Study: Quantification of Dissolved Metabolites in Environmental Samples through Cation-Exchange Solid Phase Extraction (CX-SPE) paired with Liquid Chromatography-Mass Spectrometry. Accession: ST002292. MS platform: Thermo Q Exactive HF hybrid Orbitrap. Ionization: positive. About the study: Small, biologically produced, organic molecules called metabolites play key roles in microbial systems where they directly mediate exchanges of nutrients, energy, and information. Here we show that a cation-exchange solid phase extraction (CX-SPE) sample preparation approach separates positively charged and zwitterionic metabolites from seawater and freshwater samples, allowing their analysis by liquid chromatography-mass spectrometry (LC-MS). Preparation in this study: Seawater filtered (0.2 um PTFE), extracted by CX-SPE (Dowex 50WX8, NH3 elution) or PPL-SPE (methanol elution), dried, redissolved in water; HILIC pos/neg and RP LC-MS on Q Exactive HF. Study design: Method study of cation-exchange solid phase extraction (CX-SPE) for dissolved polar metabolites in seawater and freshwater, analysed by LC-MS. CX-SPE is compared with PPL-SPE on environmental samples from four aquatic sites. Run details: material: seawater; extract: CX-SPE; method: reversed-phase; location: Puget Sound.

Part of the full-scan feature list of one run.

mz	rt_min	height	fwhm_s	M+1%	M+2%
154.050	0.91	2.9e5	2	-	-
186.113	0.91	2.8e5	5	-	-
246.007	0.91	2.8e5	2	-	-
159.011	0.91	2.5e5	2	-	-
258.043	0.91	2.5e5	2	-	-
173.100	0.91	2.4e5	2	-	-
210.076	0.91	2.4e5	2	-	-
215.102	0.91	2.3e5	2	-	-
164.071	0.91	2.1e5	1	-	-
162.076	0.91	1.9e5	3	-	-
158.093	0.91	1.9e5	2	-	-
215.139	0.91	1.9e5	2	-	-
226.107	0.91	1.9e5	2	-	-
158.118	0.91	1.9e5	2	-	-
256.154	0.91	1.8e5	2	-	-
167.082	0.91	1.8e5	4	-	-
137.071	0.91	1.8e5	4	-	-
204.123	0.91	1.8e5	3	-	-
299.124	0.91	1.7e5	2	-	-
115.051	0.91	1.6e5	4	-	-
215.037	0.91	1.6e5	1	-	-
341.961	0.91	1.6e5	2	-	-
212.092	0.91	1.5e5	2	-	-
284.124	0.91	1.5e5	3	-	-
314.973	0.91	1.4e5	2	-	-
302.135	0.91	1.4e5	1	-	-
258.145	0.91	1.4e5	2	-	-
244.129	0.91	1.4e5	3	-	-
261.145	0.91	1.3e5	1	-	-
218.139	0.91	1.3e5	4	-	-
254.102	0.91	1.3e5	3	-	-
217.118	0.91	1.2e5	5	-	-
165.102	0.91	1.2e5	2	-	-
313.007	0.91	1.2e5	3	-	-
125.082	0.91	1.2e5	2	-	-
228.098	0.91	1.1e5	3	-	-
256.129	0.91	1.1e5	3	-	-
285.145	0.91	1.1e5	3	-	-
198.087	0.91	9.5e4	2	-	-
104.071	0.91	4.6e5	2	-	-
657.063	0.91	4.1e5	2	-	-
161.056	0.91	3.8e5	2	-	-
638.090	0.91	3.8e5	1	-	-
539.532	0.91	3.7e5	1	-	-
621.063	0.91	3.5e5	1	-	-
142.086	0.91	3.5e5	2	-	-
437.080	0.91	3.1e5	2	-	-
103.036	0.91	3.1e5	2	-	-
439.027	0.91	3.0e5	1	-	-
225.087	0.91	2.9e5	3	-	-
187.108	0.91	2.9e5	3	-	-
168.066	0.91	2.8e5	4	-	-
203.014	0.91	2.7e5	1	-	-
659.011	0.91	2.5e5	2	-	-
154.061	0.91	2.5e5	2	-	-
842.993	0.91	2.5e5	1	-	-
190.107	0.91	2.4e5	3	-	-
213.123	0.91	2.3e5	3	-	-
227.103	0.91	2.3e5	3	-	-
223.108	0.91	2.2e5	2	-	-
683.010	0.91	2.2e5	1	-	-
209.092	0.91	2.1e5	3	-	-
257.150	0.91	2.1e5	3	-	-
144.066	0.91	2.0e5	3	-	-
200.128	0.91	1.9e5	5	-	-
269.113	0.91	1.9e5	3	-	-
213.087	0.91	1.9e5	2	-	-
211.108	0.91	1.8e5	2	-	-
259.129	0.91	1.8e5	3	-	-
188.092	0.91	1.8e5	6	-	-
197.092	0.91	1.7e5	3	-	-
657.956	0.91	1.6e5	1	-	-
212.128	0.91	1.6e5	4	-	-
199.071	0.91	1.6e5	3	-	-
168.077	0.91	1.6e5	2	-	-
255.098	0.91	1.6e5	3	-	-
222.076	0.91	1.6e5	2	-	-
101.108	0.91	1.4e5	2	-	-
258.134	0.91	1.4e5	3	-	-
282.134	0.91	1.4e5	2	-	-
244.118	0.91	1.3e5	3	-	-
203.103	0.91	1.3e5	2	-	-
270.134	0.91	1.3e5	3	-	-
283.129	0.91	1.2e5	3	-	-
288.156	0.91	1.2e5	3	-	-
255.134	0.91	1.2e5	3	-	-
301.140	0.91	1.2e5	3	-	-
178.086	0.91	1.2e5	3	-	-
286.140	0.91	1.1e5	2	-	-
247.093	0.91	1.1e5	2	-	-
252.087	0.91	9.9e4	2	-	-
229.082	0.91	9.1e4	2	-	-
287.124	0.91	9.1e4	2	-	-
648.550	0.92	4.2e5	1	-	-
99.018	0.92	4.2e5	1	-	-
380.026	0.92	3.9e5	2	-	-
239.139	0.92	3.7e5	2	-	-
440.974	0.92	3.6e5	2	-	-
247.129	0.92	3.2e5	3	-	-
140.071	0.92	3.1e5	2	-	-
229.118	0.92	3.1e5	3	-	-
165.066	0.92	3.0e5	2	-	-
113.035	0.92	2.9e5	2	-	-
397.025	0.92	2.9e5	2	-	-
548.045	0.92	2.9e5	2	-	-
211.072	0.92	2.8e5	2	-	-
195.077	0.92	2.7e5	3	-	-
238.108	0.92	2.6e5	4	-	-
396.018	0.92	2.3e5	1	-	-
228.123	0.92	2.3e5	4	-	-
271.129	0.92	2.3e5	2	-	-
466.023	0.92	2.0e5	2	-	-
115.038	0.92	2.0e5	1	-	-
239.103	0.92	2.0e5	3	-	-
223.999	0.92	1.9e5	2	-	-
257.114	0.92	1.8e5	3	-	-
169.061	0.92	1.7e5	3	-	-
241.118	0.92	1.7e5	4	-	-
159.077	0.92	1.7e5	3	-	-
232.129	0.92	1.7e5	2	-	-
281.113	0.92	1.6e5	3	-	-
113.071	0.92	1.6e5	2	-	-
201.124	0.92	1.6e5	4	-	-
198.113	0.92	1.5e5	3	-	-
188.128	0.92	1.5e5	7	-	-
99.031	0.92	1.5e5	1	-	-
196.061	0.92	1.4e5	2	-	-
186.076	0.92	1.3e5	4	-	-
246.134	0.92	1.3e5	3	-	-
242.114	0.92	1.3e5	3	-	-
298.140	0.92	1.3e5	3	-	-
266.103	0.92	1.3e5	2	-	-
276.156	0.92	1.3e5	2	-	-
276.144	0.92	1.2e5	3	-	-
231.098	0.92	1.2e5	3	-	-
354.992	0.92	1.2e5	2	-	-
242.139	0.92	1.2e5	3	-	-
214.144	0.92	1.2e5	6	-	-
184.061	0.92	1.1e5	4	-	-
184.072	0.92	1.0e5	2	-	-
280.118	0.92	9.9e4	5	-	-
311.124	0.92	9.6e4	2	-	-
228.106	0.92	9.5e4	79	-	-
170.092	0.92	8.8e4	2	-	-
97.077	0.92	3.8e5	2	-	-
368.023	0.92	3.4e5	3	-	-
128.030	0.92	2.8e5	2	-	-
362.016	0.92	2.7e5	2	-	-
110.526	0.92	2.6e5	2	-	-
283.058	0.92	2.4e5	2	-	-
112.040	0.92	2.4e5	3	-	-
171.063	0.92	2.3e5	1	-	-
200.103	0.92	2.0e5	3	-	-
210.113	0.92	2.0e5	3	-	-
139.538	0.92	2.0e5	1	-	-
127.527	0.92	1.9e5	1	-	-
235.093	0.92	1.7e5	3	-	-
132.041	0.92	1.4e5	1	-	-
444.069	0.92	1.2e5	1	-	-
197.027	0.92	1.1e5	3	-	-
324.050	0.92	1.1e5	2	-	-
298.129	0.92	9.0e4	2	-	-
260.161	0.93	4.4e5	2	-	-
131.039	0.93	3.2e5	3	-	-
133.541	0.93	3.0e5	3	-	-
273.145	0.93	2.4e5	2	-	-
154.086	0.93	2.3e5	3	-	-
142.547	0.93	2.1e5	2	-	-
220.043	0.93	2.0e5	2	-	-
306.040	0.93	1.9e5	3	-	-
379.016	0.93	1.7e5	2	-	-
108.081	0.93	1.5e5	7	-	-
268.118	0.93	1.5e5	3	-	-
218.005	0.93	1.4e5	3	-	-
197.056	0.93	1.3e5	2	-	-
259.032	0.93	1.0e5	1	-	-
179.017	0.93	3.1e5	2	-	-
168.102	0.93	2.4e5	3	-	-
154.057	0.93	2.3e5	2	-	-
119.531	0.93	1.6e5	3	-	-
240.123	0.93	1.6e5	8	-	-
295.129	0.93	1.1e5	3	-	-
248.038	0.93	8.2e4	1	-	-
193.061	0.93	7.0e4	2	-	-
145.097	0.94	4.2e5	2	-	-
111.044	0.94	3.0e5	2	-	-
118.123	0.94	1.7e5	2	-	-
100.521	0.94	1.0e5	1	-	-
97.040	0.94	1.0e5	2	-	-
290.171	0.94	8.7e4	3	-	-
214.905	0.94	8.5e4	2	-	-
103.062	0.94	7.0e4	4	-	-
103.051	0.94	2.0e5	2	-	-
102.030	0.94	1.4e5	2	-	-
150.078	0.94	1.0e5	1	-	-
187.003	0.94	9.5e4	1	-	-
141.091	0.95	1.7e5	5	-	-
184.097	0.95	1.5e5	6	-	-
256.118	0.95	1.5e5	5	-	-
187.083	0.95	1.5e5	2	-	-
231.055	0.95	1.4e5	2	-	-
279.138	0.95	9.4e4	2	-	-
170.973	0.95	9.1e4	4	-	-
226.144	0.95	8.7e4	13	-	-
92.523	0.95	8.4e4	3	-	-
218.114	0.95	8.0e4	2	-	-
193.097	0.95	7.9e4	3	-	-
200.092	0.95	7.6e4	2	-	-
231.995	0.95	7.3e4	4	-	-
199.094	0.95	7.1e4	2	-	-
183.989	0.95	7.0e4	4	-	-
183.113	0.95	6.7e4	6	-	-
153.077	0.95	2.3e5	2	-	-
115.964	0.95	1.4e5	190	-	-
100.040	0.95	1.1e5	3	-	-
157.043	0.95	1.0e5	1	-	-
164.067	0.95	6.4e4	3	-	-
138.091	0.96	2.6e5	2	-	-
167.549	0.96	2.4e5	5	-	-
237.087	0.96	1.5e5	6	-	-
149.953	0.96	1.3e5	181	-	-
91.028	0.96	1.3e5	15	-	-
180.073	0.96	1.1e5	4	-	-
126.972	0.96	9.6e4	5	-	-
216.518	0.96	9.5e4	3	-	-
129.053	0.96	8.7e4	3	-	-
180.087	0.96	7.4e4	5	-	-
162.033	0.96	7.1e4	1	-	-
218.975	0.97	3.2e5	4	-	-
171.993	0.97	2.1e5	6	-	-
184.003	0.97	1.2e5	4	-	-
237.032	0.97	1.2e5	4	-	-
206.959	0.97	9.0e4	1	-	-
180.990	0.97	7.5e4	4	-	-
155.993	0.97	6.6e4	3	-	-
227.983	0.97	6.6e4	3	-	-
122.547	0.97	3.0e5	5	-	-
287.121	0.97	2.4e5	2	-	-
339.069	0.97	2.3e5	4	-	-
208.133	0.97	1.8e5	4	-	-
162.008	0.97	1.7e5	5	-	-
298.042	0.97	8.3e4	3	-	-
204.961	0.97	6.9e4	1	-	-
122.020	0.98	2.5e5	7	-	-
337.017	0.98	1.6e5	3	-	-
255.944	0.98	1.1e5	3	-	-
171.006	0.98	9.4e4	3	-	-
213.970	0.98	6.9e4	3	-	-
274.176	0.98	6.9e4	2	-	-
163.039	0.98	6.9e4	7	-	-
136.076	0.98	3.9e5	3	-	-
128.019	0.98	3.0e5	5	-	-
218.012	0.98	2.9e5	2	-	-
230.048	0.98	2.7e5	2	-	-
165.055	0.98	2.7e5	2	-	-
169.097	0.98	2.0e5	6	-	-
120.981	0.98	1.9e5	5	-	-
129.979	0.98	1.6e5	4	-	-
338.012	0.98	1.6e5	2	-	-
110.522	0.98	1.1e5	8	-	-
260.002	0.98	1.1e5	3	-	-
147.044	0.98	1.0e5	2	-	-
148.039	0.98	9.7e4	4	-	-
149.941	0.98	9.6e4	4	-	-
99.014	0.98	9.4e4	2	-	-
174.954	0.98	7.5e4	3	-	-
199.029	0.98	7.5e4	4	-	-
156.984	0.98	7.0e4	3	-	-
149.060	0.98	6.9e4	4	-	-
378.044	0.98	6.6e4	1	-	-
94.046	0.98	6.5e4	4	-	-
97.515	0.98	6.4e4	4	-	-
147.990	0.98	6.4e4	4	-	-
172.956	0.99	2.3e5	4	-	-
185.042	0.99	1.8e5	4	-	-
195.959	0.99	1.6e5	4	-	-
350.012	0.99	1.5e5	2	-	-
236.985	0.99	1.1e5	4	-	-
391.039	0.99	9.8e4	2	-	-
273.127	0.99	9.8e4	4	-	-
119.049	0.99	8.2e4	2	-	-
168.565	0.99	8.2e4	4	-	-
143.118	0.99	8.0e4	2	-	-
316.053	0.99	7.7e4	4	-	-
237.001	0.99	7.5e4	4	-	-
100.510	0.99	7.4e4	4	-	-
114.967	0.99	6.6e4	3	-	-
178.121	0.99	3.1e5	2	-	-
338.996	0.99	2.2e5	2	-	-
410.992	0.99	1.7e5	2	-	-
380.023	0.99	1.4e5	2	-	-
358.940	0.99	1.1e5	3	-	-
150.126	0.99	1.1e5	1	-	-
213.924	0.99	1.0e5	4	-	-
184.986	0.99	1.0e5	7	-	-
357.007	0.99	1.0e5	2	-	-
157.047	0.99	9.9e4	3	-	-
151.950	0.99	9.0e4	77	-	-
214.254	0.99	8.0e4	3	-	-
177.114	0.99	7.5e4	1	-	-
237.124	0.99	7.2e4	8	-	-
153.033	0.99	7.0e4	3	-	-
169.960	0.99	6.5e4	5	-	-
156.066	1.00	4.2e5	3	-	-
156.138	1.00	2.0e5	2	-	-
246.043	1.00	1.9e5	2	-	-
144.982	1.00	1.8e5	19	-	-
169.097	1.00	1.7e5	4	-	-
123.081	1.00	1.6e5	3	-	-
141.102	1.00	1.2e5	4	-	-
143.069	1.00	9.7e4	2	-	-
260.059	1.00	7.3e4	6	-	-
142.086	1.00	4.0e5	4	-	-
222.113	1.00	3.8e5	3	-	-
143.082	1.00	2.0e5	3	-	-
334.978	1.00	2.0e5	6	-	-
121.086	1.00	2.0e5	2	-	-
194.081	1.00	1.9e5	3	-	-
396.969	1.00	1.4e5	5	-	-
516.990	1.00	1.2e5	2	-	-
169.032	1.00	9.0e4	2	-	-
124.048	1.00	6.9e4	31	-	-
258.134	1.00	6.4e4	3	-	-
297.108	1.00	6.3e4	6	-	-
174.124	1.01	2.7e5	2	-	-
109.076	1.01	2.2e5	3	-	-
97.040	1.01	1.1e5	3	-	-
166.050	1.01	7.1e4	1	-	-
266.103	1.01	6.6e4	3	-	-
281.974	1.01	4.0e5	4	-	-
313.991	1.01	3.2e5	4	-	-
201.087	1.01	3.0e5	3	-	-
348.050	1.01	2.2e5	5	-	-
101.071	1.01	2.2e5	3	-	-
154.086	1.01	2.1e5	5	-	-
355.976	1.01	2.0e5	4	-	-
146.081	1.01	1.7e5	2	-	-
306.003	1.01	1.7e5	4	-	-
346.968	1.01	1.4e5	4	-	-
106.066	1.01	1.3e5	4	-	-
297.947	1.01	1.1e5	4	-	-
314.950	1.01	1.0e5	4	-	-
200.092	1.01	9.9e4	8	-	-
290.980	1.01	9.4e4	3	-	-
252.144	1.01	8.0e4	4	-	-
146.027	1.01	7.9e4	1	-	-
310.474	1.01	7.8e4	2	-	-
276.969	1.01	7.3e4	2	-	-
404.026	1.01	6.7e4	2	-	-
307.024	1.02	3.9e5	4	-	-
261.145	1.02	3.2e5	4	-	-
477.979	1.02	2.4e5	4	-	-
246.965	1.02	2.4e5	4	-	-
501.980	1.02	2.4e5	3	-	-
250.108	1.02	2.2e5	5	-	-
311.493	1.02	2.1e5	4	-	-
505.951	1.02	1.8e5	4	-	-
485.018	1.02	1.8e5	3	-	-
332.002	1.02	1.7e5	4	-	-
235.093	1.02	1.4e5	4	-	-
469.980	1.02	1.3e5	3	-	-
661.962	1.02	1.2e5	3	-	-
287.070	1.02	1.2e5	2	-	-
400.038	1.02	1.1e5	4	-	-
498.933	1.02	1.1e5	2	-	-
284.149	1.02	1.0e5	12	-	-
880.983	1.02	9.5e4	2	-	-
345.005	1.02	9.1e4	3	-	-
240.948	1.02	8.8e4	4	-	-
348.965	1.02	8.8e4	4	-	-
465.986	1.02	8.7e4	3	-	-
355.018	1.02	8.3e4	3	-	-
898.009	1.02	8.1e4	3	-	-
156.077	1.02	7.9e4	1	-	-
146.980	1.02	7.9e4	15	-	-
673.051	1.02	7.7e4	3	-	-
196.061	1.02	7.7e4	4	-	-
309.021	1.02	7.5e4	4	-	-
448.959	1.02	7.4e4	2	-	-
287.992	1.02	7.2e4	2	-	-
323.999	1.02	7.0e4	3	-	-
259.093	1.02	6.7e4	2	-	-
192.102	1.02	6.4e4	5	-	-
444.003	1.02	2.4e5	4	-	-
342.945	1.02	1.8e5	4	-	-
461.030	1.02	1.5e5	3	-	-
224.983	1.02	1.4e5	4	-	-
261.054	1.02	1.1e5	2	-	-
153.055	1.02	1.1e5	38	-	-
702.989	1.02	1.0e5	3	-	-
676.927	1.02	9.4e4	2	-	-
119.090	1.02	9.1e4	32	-	-
266.010	1.02	9.1e4	3	-	-
349.978	1.02	8.8e4	4	-	-
155.070	1.02	8.1e4	7	-	-
159.077	1.02	7.9e4	3	-	-
694.961	1.02	7.4e4	1	-	-
426.977	1.02	6.8e4	3	-	-
99.081	1.02	6.4e4	5	-	-
327.980	1.03	4.5e5	5	-	-
